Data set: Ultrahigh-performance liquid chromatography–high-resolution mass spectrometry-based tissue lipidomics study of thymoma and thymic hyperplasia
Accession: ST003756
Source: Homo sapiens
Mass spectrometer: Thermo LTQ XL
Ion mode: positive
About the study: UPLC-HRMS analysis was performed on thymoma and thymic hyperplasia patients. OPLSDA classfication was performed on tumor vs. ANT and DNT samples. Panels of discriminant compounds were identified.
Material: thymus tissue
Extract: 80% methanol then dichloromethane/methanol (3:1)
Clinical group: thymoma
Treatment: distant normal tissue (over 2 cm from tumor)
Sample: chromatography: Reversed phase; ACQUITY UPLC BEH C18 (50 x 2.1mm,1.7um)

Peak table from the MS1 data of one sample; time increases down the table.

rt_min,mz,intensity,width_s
16.46,914.776,2.9e3,9
16.46,305.078,2.6e3,17
16.46,850.745,2.6e3,14
16.47,754.689,4.0e4,15
16.47,706.704,4.1e3,11
16.47,338.340,3.8e3,91
16.47,131.117,3.6e3,8
16.47,895.813,3.5e3,6
16.47,818.746,3.4e3,4
16.47,223.075,2.9e3,37
16.49,972.797,5.2e3,9
16.49,236.112,4.4e3,12
16.49,776.746,3.9e3,23
16.49,700.624,3.6e3,12
16.49,728.654,3.2e3,10
16.49,173.020,2.5e3,16
16.51,849.835,9.6e3,5
16.51,272.937,5.6e3,15
16.51,912.781,4.4e3,11
16.51,172.152,3.1e3,24
16.51,642.600,2.8e3,9
16.51,828.777,2.7e3,14
16.51,954.829,2.5e3,9
16.51,801.633,2.4e3,8
16.52,804.777,1.2e4,6
16.52,273.493,6.2e3,25
16.52,614.620,4.7e3,12
16.52,250.971,3.9e3,11
16.52,830.792,3.6e3,6
16.52,738.694,3.2e3,16
16.54,802.761,9.6e3,11
16.54,186.148,4.0e3,81
16.54,359.009,3.5e3,55
16.54,953.750,2.9e3,7
16.54,875.849,2.7e3,6
16.54,784.744,2.4e3,10
16.56,976.829,6.3e4,6
16.56,858.752,5.2e4,7
16.56,886.782,3.3e4,6
16.56,912.797,1.6e4,5
